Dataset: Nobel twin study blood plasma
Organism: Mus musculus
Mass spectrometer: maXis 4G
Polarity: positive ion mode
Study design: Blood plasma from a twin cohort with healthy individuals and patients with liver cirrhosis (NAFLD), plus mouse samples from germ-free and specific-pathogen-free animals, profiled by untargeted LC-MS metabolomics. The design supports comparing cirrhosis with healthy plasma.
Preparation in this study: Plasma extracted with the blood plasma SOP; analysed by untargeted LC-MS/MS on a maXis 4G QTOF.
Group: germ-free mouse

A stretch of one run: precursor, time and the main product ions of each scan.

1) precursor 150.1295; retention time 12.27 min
150.128,1.00
135.113,0.03
123.965,0.07
123.117,0.08
122.096,0.06
118.967,0.09
116.959,0.08
109.103,0.11
81.067,0.07
79.941,0.10

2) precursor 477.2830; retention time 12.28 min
477.284,1.00
475.398,0.24
389.295,0.05
330.206,0.05
322.130,0.05
233.071,0.05
222.075,0.05
198.993,0.05
197.086,0.05
171.020,0.05
155.107,0.05
153.005,0.05
137.008,0.07
121.015,0.05

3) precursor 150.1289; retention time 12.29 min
150.130,1.00
135.970,0.05
133.932,0.14
128.963,0.09
123.968,0.09
122.098,0.10
109.097,0.10
107.074,0.07
104.052,0.07

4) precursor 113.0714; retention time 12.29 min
113.072,0.41
111.018,0.08
110.017,0.34
109.019,0.13
108.014,0.28
107.015,1.00
102.012,0.21
101.011,0.19
99.007,0.32
98.008,0.97
90.003,0.05
89.003,0.69
83.062,0.08
79.998,0.37

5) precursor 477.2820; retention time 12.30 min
477.284,1.00
475.422,0.14
475.392,0.12
423.310,0.10
422.184,0.09
420.239,0.10
378.165,0.11
300.909,0.09
211.102,0.10
199.986,0.10
193.086,0.14
173.134,0.12
127.117,0.10
123.082,0.09

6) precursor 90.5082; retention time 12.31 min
89.002,0.30
88.006,1.00
83.997,0.09
79.000,0.35

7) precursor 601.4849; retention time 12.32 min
601.485,0.69
599.573,0.26
369.222,0.19
233.063,0.21
229.004,0.28
215.985,0.22
213.008,0.28
197.012,0.47
194.995,1.00
180.980,0.42
179.002,0.75
164.986,0.41
149.137,0.20
82.950,0.23

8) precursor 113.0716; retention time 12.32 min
113.072,0.52
111.017,0.10
110.016,0.43
108.016,0.10
107.014,0.41
106.962,0.08
100.008,0.13
99.005,0.19
98.010,1.00
97.090,0.06
93.960,0.07
90.001,0.18
89.003,0.48
79.999,0.22

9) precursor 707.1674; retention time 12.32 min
707.171,1.00
703.577,0.13
664.120,0.14
458.786,0.13
379.311,0.30
371.131,0.12
342.702,0.12
335.941,0.13
259.237,0.13
258.246,0.13
237.114,0.11
226.923,0.12
139.075,0.18
123.117,0.13

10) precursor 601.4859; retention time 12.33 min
601.486,1.00
397.020,0.14
247.013,0.13
230.000,0.18
229.000,0.47
214.987,0.16
213.006,0.21
196.988,0.26
195.991,0.16
194.993,0.19
180.981,0.17
178.997,0.37
164.985,0.33
147.082,0.19

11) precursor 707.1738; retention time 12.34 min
707.169,1.00
705.478,0.25
688.972,0.18
687.632,0.17
372.102,0.18
371.111,0.23
355.074,0.23
281.053,0.17
276.150,0.18
229.000,0.23
125.134,0.32
123.124,0.17
123.080,0.21
123.039,0.19

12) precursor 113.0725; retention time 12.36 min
113.072,0.37
110.017,0.25
108.012,0.27
107.012,0.29
101.011,0.13
99.007,0.20
98.008,1.00
90.053,0.06
90.003,0.15
89.004,0.52
86.941,0.13
83.059,0.06
80.998,0.07
79.999,0.14

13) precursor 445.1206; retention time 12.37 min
443.297,0.20
431.090,0.22
430.098,0.19
429.090,0.32
381.833,0.17
361.030,0.35
360.037,0.44
359.026,1.00
341.020,0.38
287.143,0.19
225.046,0.34
191.000,0.20
149.046,0.53
147.065,0.18

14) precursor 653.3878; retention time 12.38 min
653.387,1.00
651.371,0.04
637.540,0.06
635.908,0.03
542.267,0.03
493.164,0.03
464.014,0.04
429.095,0.11
359.031,0.04
239.174,0.04
193.086,0.03
158.954,0.03
111.083,0.04
85.106,0.04

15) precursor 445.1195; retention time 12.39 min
443.282,0.22
443.223,0.38
430.087,0.23
429.085,0.72
360.026,0.41
359.033,1.00
343.003,0.24
341.031,0.22
326.984,0.20
303.150,0.21
267.996,0.21
225.042,0.22
149.044,0.48
82.946,0.27

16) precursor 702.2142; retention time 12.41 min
698.420,0.22
446.119,0.31
445.124,0.41
429.090,0.35
373.101,0.22
372.106,0.24
371.101,1.00
355.073,0.58
299.059,0.41
285.009,0.26
281.054,0.29
267.000,0.22
225.044,0.36
223.065,0.24

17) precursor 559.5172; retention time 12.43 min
559.516,1.00
557.479,0.04
557.289,0.03
398.745,0.03
335.999,0.03
301.069,0.03
280.263,0.03
278.010,0.03
229.098,0.03
183.063,0.04
167.941,0.03
162.106,0.03
145.103,0.02
123.040,0.05

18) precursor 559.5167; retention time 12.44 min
559.518,1.00
557.448,0.03
555.999,0.01
510.250,0.02
507.801,0.02
319.021,0.01
309.194,0.02
306.275,0.01
304.043,0.02
293.141,0.02
149.059,0.02
113.053,0.01
97.063,0.01
86.095,0.02

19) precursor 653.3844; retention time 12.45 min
653.394,1.00
650.576,0.04
506.831,0.04
433.067,0.05
420.217,0.04
381.189,0.08
261.098,0.05
173.054,0.04
171.013,0.04
139.031,0.04
137.016,0.06
133.091,0.10
123.079,0.08
118.084,0.04

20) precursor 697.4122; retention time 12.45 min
697.411,1.00
694.609,0.09
676.605,0.06
559.507,0.05
556.039,0.04
445.113,0.05
429.082,0.05
355.069,0.07
299.064,0.11
281.163,0.04
281.041,0.05
266.995,0.06
225.042,0.05
184.108,0.06

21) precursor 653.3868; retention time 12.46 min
653.389,1.00
495.265,0.03
493.994,0.03
439.195,0.04
335.114,0.03
297.188,0.03
287.152,0.04
284.829,0.03
227.089,0.05
220.129,0.03
204.033,0.03
183.101,0.03
123.046,0.03
83.087,0.04

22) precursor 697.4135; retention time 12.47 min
697.416,1.00
695.551,0.06
695.456,0.05
693.609,0.05
681.495,0.04
678.414,0.07
560.521,0.04
445.117,0.12
355.095,0.07
299.058,0.05
285.007,0.05
267.781,0.04
214.093,0.04
187.098,0.05

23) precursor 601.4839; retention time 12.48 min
601.491,1.00
580.997,0.14
263.168,0.14
230.004,0.14
213.006,0.24
210.993,0.23
198.988,0.17
196.989,0.18
194.996,0.14
182.958,0.14
180.983,0.31
179.002,0.79
164.989,0.26
89.060,0.14

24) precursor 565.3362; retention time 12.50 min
565.334,1.00
563.549,0.07
563.046,0.04
562.536,0.04
541.376,0.03
493.910,0.03
349.168,0.04
337.168,0.03
321.098,0.03
308.295,0.09
299.308,0.03
282.282,0.03
221.978,0.03
155.102,0.03

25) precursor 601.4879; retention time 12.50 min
601.490,1.00
598.311,0.21
247.014,0.31
229.005,0.51
213.005,0.98
210.990,0.20
198.995,0.17
197.011,0.29
196.977,0.22
195.996,0.22
194.997,0.56
180.984,0.23
179.001,0.88
164.984,0.39

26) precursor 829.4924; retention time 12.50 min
829.488,1.00
827.585,0.15
826.599,0.22
708.151,0.14
601.332,0.18
559.527,0.18
502.476,0.13
429.217,0.15
337.127,0.16
227.205,0.14
218.784,0.16
177.095,0.15
121.064,0.29
115.964,0.16

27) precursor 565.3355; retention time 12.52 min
565.336,1.00
563.552,0.11
563.394,0.04
563.273,0.05
542.873,0.03
511.010,0.04
311.312,0.08
309.330,0.04
308.297,0.05
282.281,0.06
281.265,0.03
186.991,0.03
164.151,0.04
111.083,0.03

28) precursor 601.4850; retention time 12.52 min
601.488,1.00
475.249,0.09
229.000,0.34
213.010,0.17
210.990,0.09
196.989,0.14
195.998,0.09
194.998,0.11
180.984,0.10
180.002,0.09
179.002,0.37
164.986,0.10
123.045,0.11
99.080,0.12

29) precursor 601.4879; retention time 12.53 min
601.484,1.00
282.106,0.17
253.151,0.10
229.001,0.16
214.979,0.14
213.007,0.19
198.990,0.11
197.014,0.19
196.974,0.11
185.134,0.13
180.979,0.12
179.000,0.22
164.987,0.20
111.079,0.10

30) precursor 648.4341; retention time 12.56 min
645.427,0.75
645.327,0.87
611.076,0.78
501.147,0.80
405.233,0.91
343.114,0.78
254.053,0.78
237.110,0.95
215.894,0.85
175.012,1.00
163.073,0.84
137.064,0.84
113.075,0.73
83.090,0.73

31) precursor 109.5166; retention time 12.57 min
107.023,0.05
106.016,0.29
101.017,0.05
99.020,0.05
98.015,0.13
98.001,0.06
97.010,0.91
93.003,0.14
89.004,0.07
88.006,1.00
87.005,0.05
83.998,0.07
80.000,0.04
79.000,0.09

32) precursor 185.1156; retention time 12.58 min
185.115,1.00
166.049,0.07
162.974,0.08
161.970,0.38
143.959,0.32
143.080,0.12
133.977,0.10
127.978,0.07
118.963,0.08
117.983,0.07
116.973,0.24
114.956,0.07
99.970,0.13
85.938,0.07

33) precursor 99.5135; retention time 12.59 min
98.008,0.41
97.011,1.00
96.956,0.03
92.947,0.06
89.004,0.23
88.006,0.54
84.000,0.30
82.065,0.05
79.996,0.12
78.999,0.16

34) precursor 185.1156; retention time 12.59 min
185.117,1.00
179.982,0.13
163.964,0.05
161.973,0.17
160.943,0.06
143.962,0.13
126.969,0.07
117.980,0.09
117.957,0.06
116.974,0.15
115.964,0.17
114.957,0.24
102.938,0.06
75.026,0.06

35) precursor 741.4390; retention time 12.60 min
741.437,1.00
739.647,0.09
597.486,0.07
507.247,0.07
433.296,0.10
403.190,0.07
355.071,0.07
325.882,0.06
299.062,0.12
285.132,0.06
282.051,0.09
281.053,0.08
271.121,0.09
225.046,0.07

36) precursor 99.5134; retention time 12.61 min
98.008,0.51
97.011,1.00
93.003,0.10
89.003,0.19
88.006,0.54
87.922,0.13
83.091,0.13
79.998,0.17
79.000,0.59

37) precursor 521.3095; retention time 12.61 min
521.309,1.00
519.244,0.05
455.725,0.03
409.178,0.03
377.183,0.04
300.064,0.05
299.062,0.04
249.113,0.04
236.133,0.04
208.918,0.04
191.054,0.05
186.120,0.04
185.064,0.04
161.061,0.03

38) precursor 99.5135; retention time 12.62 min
98.007,0.34
97.011,1.00
92.942,0.04
89.004,0.26
88.005,0.76
87.003,0.06
83.998,0.13
80.940,0.06
79.999,0.07
78.999,0.13

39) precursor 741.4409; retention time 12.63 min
741.437,1.00
503.108,0.14
481.292,0.07
433.295,0.19
383.171,0.07
359.033,0.08
345.978,0.10
322.913,0.07
307.211,0.09
301.065,0.09
299.068,0.18
243.129,0.08
194.996,0.10
123.081,0.08

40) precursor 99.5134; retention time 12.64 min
98.009,0.40
97.959,0.05
97.011,1.00
89.002,0.21
88.005,0.94
83.997,0.02
79.004,0.09

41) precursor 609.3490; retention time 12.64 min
609.352,1.00
607.329,0.07
606.406,0.02
375.164,0.02
371.090,0.02
355.074,0.04
347.101,0.02
319.984,0.02
283.128,0.02
250.805,0.02
237.110,0.02
225.053,0.02
223.067,0.02
125.020,0.03

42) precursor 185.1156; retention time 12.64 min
185.117,1.00
179.980,0.24
163.961,0.19
161.971,0.37
148.962,0.23
143.961,0.16
137.060,0.08
135.973,0.10
117.980,0.25
117.961,0.13
116.970,0.13
116.955,0.11
115.965,0.18
114.956,0.41

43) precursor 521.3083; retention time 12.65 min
521.308,1.00
519.341,0.04
519.307,0.05
519.246,0.04
518.474,0.06
481.257,0.04
366.169,0.05
299.059,0.08
225.047,0.05
190.902,0.05
167.090,0.04
158.968,0.05
139.078,0.05
123.079,0.05

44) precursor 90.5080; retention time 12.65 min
89.004,0.17
88.506,0.19
88.005,1.00
79.000,0.29

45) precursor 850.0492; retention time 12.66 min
850.048,0.19
847.650,0.05
809.006,0.13
808.001,1.00
807.940,0.09
655.970,0.07
563.951,0.05
373.097,0.06
285.011,0.05
283.294,0.05
248.919,0.07
228.908,0.05
223.068,0.06
153.053,0.05

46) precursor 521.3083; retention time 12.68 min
521.310,1.00
519.368,0.03
519.290,0.06
518.289,0.03
503.431,0.03
477.287,0.04
273.267,0.03
194.079,0.03
181.084,0.03
177.015,0.04
168.071,0.03
155.031,0.05
151.145,0.04
111.081,0.04

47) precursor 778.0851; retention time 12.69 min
761.344,0.24
733.785,0.27
695.005,0.27
693.999,1.00
449.970,0.36
445.127,0.41
371.108,0.24
359.033,0.41
311.159,0.24
271.120,0.27
251.131,0.28
237.946,0.24
223.062,0.34
178.900,0.24

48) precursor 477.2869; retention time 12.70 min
477.286,1.00
475.409,0.12
421.232,0.08
383.181,0.07
365.166,0.20
309.101,0.15
291.156,0.05
239.121,0.04
177.168,0.07
171.013,0.08
153.004,0.07
133.098,0.04
123.043,0.05
121.017,0.08

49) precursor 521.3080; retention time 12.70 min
521.310,1.00
519.275,0.03
518.440,0.04
503.458,0.03
279.189,0.04
201.137,0.03
200.863,0.03
193.081,0.03
183.068,0.05
147.002,0.04
123.115,0.03
123.041,0.03
121.063,0.04
85.103,0.03

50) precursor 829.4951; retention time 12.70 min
829.497,1.00
826.656,0.12
807.574,0.12
688.692,0.12
404.184,0.12
386.106,0.14
314.679,0.11
239.091,0.13
209.078,0.13
179.004,0.12
164.962,0.11
161.022,0.12
139.152,0.11
132.986,0.12

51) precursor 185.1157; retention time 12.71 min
185.116,1.00
169.005,0.11
161.968,0.25
143.963,0.73
141.043,0.14
132.968,0.15
126.970,0.18
118.971,0.34
117.981,0.57
117.959,0.17
116.974,0.40
116.953,0.19
115.965,0.36
114.957,0.52

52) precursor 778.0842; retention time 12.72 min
778.094,0.16
736.050,0.23
693.988,1.00
561.962,0.10
446.125,0.13
372.108,0.11
371.098,0.27
369.191,0.10
317.933,0.16
229.010,0.09
223.067,0.11
153.092,0.16
123.040,0.18
101.068,0.09

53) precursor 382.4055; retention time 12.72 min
382.400,1.00
380.293,0.10
348.180,0.08
340.362,0.20
338.339,0.11
322.176,0.09
309.133,0.08
203.110,0.10
203.019,0.08
198.046,0.08
179.066,0.11
123.045,0.15
121.063,0.10
95.085,0.09

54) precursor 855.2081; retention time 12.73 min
855.207,1.00
809.010,0.19
445.119,0.14
373.100,0.19
372.103,0.16
371.102,0.24
361.028,0.12
357.069,0.12
355.070,0.17
299.061,0.13
285.012,0.17
266.996,0.11
225.045,0.17
223.061,0.12

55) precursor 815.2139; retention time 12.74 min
430.091,0.23
357.065,0.40
356.068,0.47
355.072,1.00
326.967,0.22
299.063,0.80
285.007,0.49
281.049,0.22
266.998,0.24
239.100,0.21
225.045,0.26
221.086,0.26
167.055,0.24
149.045,0.39

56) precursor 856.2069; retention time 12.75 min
856.203,1.00
448.121,0.09
447.120,0.15
374.103,0.15
373.098,0.09
372.098,0.14
371.105,0.14
357.066,0.09
356.072,0.12
355.069,0.14
301.058,0.14
299.064,0.15
285.007,0.10
283.045,0.08

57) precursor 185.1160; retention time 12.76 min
185.117,1.00
179.984,0.19
170.958,0.09
161.970,0.31
143.956,0.09
133.972,0.09
132.966,0.23
119.978,0.07
118.970,0.08
117.980,0.26
116.973,0.12
115.964,0.18
114.956,0.33
101.966,0.07

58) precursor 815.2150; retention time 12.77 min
503.113,0.11
429.087,0.14
359.029,0.20
357.066,0.19
356.068,0.30
355.071,1.00
300.068,0.12
299.062,0.60
285.012,0.25
281.050,0.11
267.001,0.14
239.095,0.20
225.043,0.20
221.083,0.11

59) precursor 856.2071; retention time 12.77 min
856.209,1.00
446.120,0.08
373.106,0.09
371.105,0.21
359.031,0.09
357.062,0.09
355.072,0.23
301.059,0.15
299.066,0.10
287.004,0.09
268.992,0.11
225.045,0.09
224.068,0.07
223.065,0.15

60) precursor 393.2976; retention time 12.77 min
393.297,1.00
391.171,0.05
375.182,0.03
317.134,0.05
291.167,0.03
289.128,0.04
280.167,0.04
265.101,0.03
225.070,0.04
182.037,0.04
141.097,0.04
133.102,0.03
91.054,0.04
80.949,0.06

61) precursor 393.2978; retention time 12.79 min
393.299,1.00
391.274,0.05
331.179,0.08
325.977,0.06
321.175,0.05
294.276,0.07
281.170,0.05
263.889,0.06
209.077,0.12
179.110,0.05
169.086,0.07
125.092,0.06
124.086,0.05
80.949,0.05

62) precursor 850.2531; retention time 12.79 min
808.997,0.27
807.996,1.00
446.124,0.22
445.119,0.26
373.095,0.19
372.100,0.32
371.105,0.57
356.073,0.24
355.071,0.74
341.019,0.16
299.064,0.49
297.083,0.17
285.007,0.17
281.052,0.18

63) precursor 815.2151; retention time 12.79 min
505.110,0.13
359.031,0.12
358.070,0.11
357.065,0.14
356.069,0.17
355.071,1.00
301.061,0.19
300.066,0.17
299.063,0.30
239.096,0.23
225.042,0.15
221.083,0.13
167.059,0.18
149.048,0.13

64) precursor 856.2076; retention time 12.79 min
856.205,1.00
371.103,0.42
359.025,0.23
356.069,0.23
355.066,0.22
301.060,0.36
300.063,0.15
299.068,0.30
285.014,0.21
268.997,0.22
225.043,0.23
209.028,0.15
207.033,0.17
190.901,0.16

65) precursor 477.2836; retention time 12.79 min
477.281,1.00
475.396,0.09
475.317,0.07
475.284,0.10
371.099,0.04
341.163,0.07
295.086,0.05
289.839,0.04
223.098,0.06
205.110,0.05
198.990,0.04
138.092,0.04
131.079,0.04
123.043,0.05

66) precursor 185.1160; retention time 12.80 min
185.117,1.00
179.984,0.09
163.968,0.06
161.973,0.23
145.955,0.07
143.960,0.26
142.991,0.06
132.965,0.18
125.045,0.06
118.969,0.07
117.980,0.40
116.974,0.08
116.951,0.09
115.965,0.10

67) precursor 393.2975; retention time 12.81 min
393.297,1.00
391.206,0.10
391.169,0.07
363.159,0.06
320.194,0.05
291.253,0.07
244.999,0.05
195.062,0.08
165.047,0.05
151.147,0.07
143.002,0.06
139.070,0.05
89.063,0.08
85.101,0.10

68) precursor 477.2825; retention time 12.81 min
477.285,1.00
475.415,0.14
475.392,0.13
475.306,0.10
456.712,0.05
398.179,0.06
365.163,0.05
306.211,0.05
263.139,0.05
253.040,0.05
251.046,0.07
209.079,0.07
177.019,0.05
123.041,0.06

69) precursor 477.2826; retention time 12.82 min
477.283,1.00
475.399,0.11
475.312,0.08
475.221,0.07
419.237,0.05
379.299,0.05
253.047,0.06
193.148,0.05
190.907,0.06
139.075,0.05
129.994,0.05
121.012,0.05
115.077,0.07
81.072,0.05

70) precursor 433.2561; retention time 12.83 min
433.255,1.00
431.217,0.13
419.405,0.10
349.004,0.11
333.018,0.09
237.108,0.15
234.983,0.09
229.001,0.13
226.878,0.09
225.023,0.10
187.105,0.09
153.050,0.10
130.058,0.09
108.045,0.09

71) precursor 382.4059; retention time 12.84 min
382.406,1.00
357.992,0.05
340.357,0.16
338.348,0.05
336.276,0.06
286.887,0.05
272.818,0.06
241.107,0.05
237.110,0.09
166.050,0.06
165.981,0.06
138.949,0.05
135.084,0.05
131.071,0.06

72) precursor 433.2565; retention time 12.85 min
433.257,1.00
431.344,0.13
431.200,0.06
431.156,0.06
394.305,0.05
393.309,0.09
389.775,0.05
389.282,0.07
318.099,0.05
281.106,0.05
211.099,0.05
209.191,0.05
171.013,0.05
101.063,0.08

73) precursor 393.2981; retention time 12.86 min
393.298,1.00
391.333,0.04
391.199,0.12
334.211,0.04
323.260,0.05
322.257,0.22
294.180,0.03
251.167,0.05
197.091,0.03
149.029,0.03
142.057,0.03
134.099,0.10
123.082,0.04
82.947,0.04

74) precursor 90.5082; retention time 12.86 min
89.001,0.17
88.005,1.00
78.999,0.27
76.935,0.04

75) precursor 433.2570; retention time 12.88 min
433.258,1.00
431.270,0.14
388.770,0.10
336.300,0.11
289.004,0.11
195.098,0.12
179.000,0.14
167.020,0.10
156.078,0.11
153.057,0.10
153.001,0.10
128.074,0.10
114.960,0.13
109.102,0.12

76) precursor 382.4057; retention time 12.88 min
382.404,1.00
378.007,0.06
321.202,0.06
304.890,0.05
219.010,0.06
217.060,0.05
181.126,0.06
173.141,0.06
165.057,0.07
153.052,0.08
149.122,0.06
123.115,0.05
123.044,0.13
83.092,0.05

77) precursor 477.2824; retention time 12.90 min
477.279,1.00
475.396,0.18
475.329,0.10
379.191,0.17
307.180,0.09
251.050,0.10
250.124,0.08
226.221,0.10
157.018,0.12
151.077,0.08
137.010,0.12
119.085,0.11
97.103,0.11
95.052,0.09

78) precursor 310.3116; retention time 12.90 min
310.310,1.00
293.240,0.24
290.960,0.18
193.000,0.21
189.007,0.18
187.063,0.20
177.095,0.18
175.978,0.18
139.108,0.18
136.978,0.17
123.043,0.29
117.114,0.18
111.122,0.31
93.035,0.20

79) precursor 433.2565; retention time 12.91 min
433.258,1.00
431.368,0.08
393.299,0.15
389.778,0.10
380.790,0.09
326.218,0.07
281.102,0.08
248.983,0.06
199.151,0.06
197.014,0.08
179.000,0.08
109.973,0.08
99.046,0.08
95.086,0.06

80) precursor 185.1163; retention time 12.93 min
185.117,1.00
179.982,0.12
163.963,0.12
161.972,0.44
148.960,0.12
143.960,0.54
140.997,0.15
139.992,0.11
127.978,0.11
117.982,0.47
116.972,0.18
115.959,0.17
114.958,0.11
84.947,0.11

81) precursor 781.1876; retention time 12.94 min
781.192,1.00
768.617,0.14
736.032,0.24
694.996,0.15
693.996,0.46
447.222,0.12
356.070,0.17
299.063,0.19
282.048,0.22
281.058,0.21
267.005,0.15
225.932,0.14
207.035,0.13
177.988,0.12

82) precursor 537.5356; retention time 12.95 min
537.535,0.76
535.337,0.11
535.276,0.14
489.804,0.12
471.782,0.10
363.791,0.17
321.197,0.11
318.792,0.09
299.306,0.22
283.283,0.30
282.280,1.00
237.108,0.11
214.890,0.11
181.092,0.11

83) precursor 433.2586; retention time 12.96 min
433.252,1.00
431.364,0.15
393.295,0.23
388.007,0.10
375.285,0.12
347.254,0.10
346.191,0.11
277.156,0.13
214.984,0.10
198.994,0.11
195.000,0.10
180.982,0.16
164.983,0.10
118.971,0.18

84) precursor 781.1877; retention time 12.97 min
781.189,1.00
736.055,0.05
693.996,0.08
446.120,0.06
373.100,0.14
372.105,0.08
371.105,0.10
357.071,0.06
356.071,0.09
355.067,0.06
300.060,0.05
299.060,0.08
225.039,0.08
223.062,0.08

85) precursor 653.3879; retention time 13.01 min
653.386,1.00
586.654,0.03
568.257,0.04
502.142,0.03
419.192,0.03
403.198,0.03
347.095,0.03
317.159,0.04
287.147,0.06
271.156,0.04
258.022,0.03
253.128,0.03
203.900,0.03
97.065,0.04

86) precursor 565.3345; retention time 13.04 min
565.334,1.00
563.058,0.04
506.858,0.04
362.980,0.04
351.164,0.04
310.305,0.05
226.871,0.04
190.905,0.06
184.889,0.05
183.063,0.05
164.001,0.04
146.937,0.04
107.971,0.04
82.946,0.05

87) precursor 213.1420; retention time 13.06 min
213.143,1.00
199.112,0.06
195.138,0.07
173.094,0.06
163.077,0.06
152.106,0.06
145.046,0.06
137.099,0.09
129.054,0.07
111.122,0.06
97.102,0.13
95.049,0.07
94.070,0.05
84.084,0.06

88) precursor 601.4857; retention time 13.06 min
601.484,1.00
599.279,0.12
494.671,0.13
464.441,0.11
309.133,0.11
291.096,0.18
248.012,0.21
231.064,0.16
228.999,0.24
196.974,0.14
195.996,0.14
195.000,0.34
179.997,0.12
179.000,0.21

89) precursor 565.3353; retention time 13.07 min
565.338,1.00
562.408,0.06
542.646,0.04
506.423,0.05
498.984,0.04
371.140,0.04
359.168,0.04
310.310,0.07
298.308,0.04
287.137,0.06
282.278,0.04
239.092,0.04
117.957,0.04
107.086,0.04

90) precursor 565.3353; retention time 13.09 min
565.337,1.00
563.377,0.09
530.267,0.04
517.997,0.04
485.689,0.06
289.904,0.04
267.273,0.04
232.905,0.05
214.222,0.05
155.068,0.04
107.970,0.05
101.073,0.04
83.088,0.05
82.944,0.04

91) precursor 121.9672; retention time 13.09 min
121.968,1.00
115.965,0.03
103.958,0.08
